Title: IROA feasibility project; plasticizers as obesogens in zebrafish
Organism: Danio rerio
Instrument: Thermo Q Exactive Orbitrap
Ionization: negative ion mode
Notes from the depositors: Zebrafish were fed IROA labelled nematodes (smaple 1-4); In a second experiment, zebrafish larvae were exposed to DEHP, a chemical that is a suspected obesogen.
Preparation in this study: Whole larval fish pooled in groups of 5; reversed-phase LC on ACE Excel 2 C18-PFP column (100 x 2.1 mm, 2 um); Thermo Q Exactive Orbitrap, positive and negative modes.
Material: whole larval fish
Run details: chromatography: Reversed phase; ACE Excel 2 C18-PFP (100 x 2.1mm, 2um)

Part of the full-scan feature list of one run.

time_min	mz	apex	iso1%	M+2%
9.23	339.036	2.6e4	-	-
9.23	125.097	2.6e4	-	-
9.24	347.123	7.0e4	20	-
9.24	243.033	3.0e4	-	-
9.25	361.139	6.6e4	19	-
9.26	163.116	4.0e4	-	-
9.26	151.040	2.4e4	-	-
9.27	112.989	5.4e4	-	-
9.27	92.025	3.9e4	-	-
9.29	145.087	7.6e4	-	-
9.29	171.103	7.7e4	13	-
9.30	385.208	2.7e4	-	-
9.31	179.035	3.0e4	-	-
9.32	310.930	8.0e4	-	-
9.33	259.118	1.1e5	13	-
9.34	92.025	4.3e4	-	-
9.34	249.031	2.6e4	-	-
9.35	273.135	2.5e4	21	-
9.36	92.025	4.0e4	-	-
9.36	104.954	7.2e4	-	-
9.37	90.998	2.5e4	-	-
9.37	199.097	5.6e4	12	-
9.37	378.919	4.9e4	10	-
9.37	92.025	3.6e4	-	-
9.38	243.124	3.9e4	14	-
9.40	112.989	5.2e4	-	-
9.42	236.096	2.8e4	-	-
9.43	215.092	1.2e5	10	-
9.44	92.025	4.9e4	-	-
9.44	229.144	2.7e4	19	-
9.47	239.092	2.9e4	-	-
9.48	214.144	1.8e5	13	-
9.48	361.150	6.7e4	18	-
9.49	169.087	2.8e4	-	-
9.49	343.213	7.5e4	-	-
9.50	227.093	1.4e5	14	-
9.50	274.111	5.7e4	17	-
9.50	257.103	4.9e4	17	-
9.53	221.082	4.2e4	14	-
9.54	248.960	1.3e5	-	-
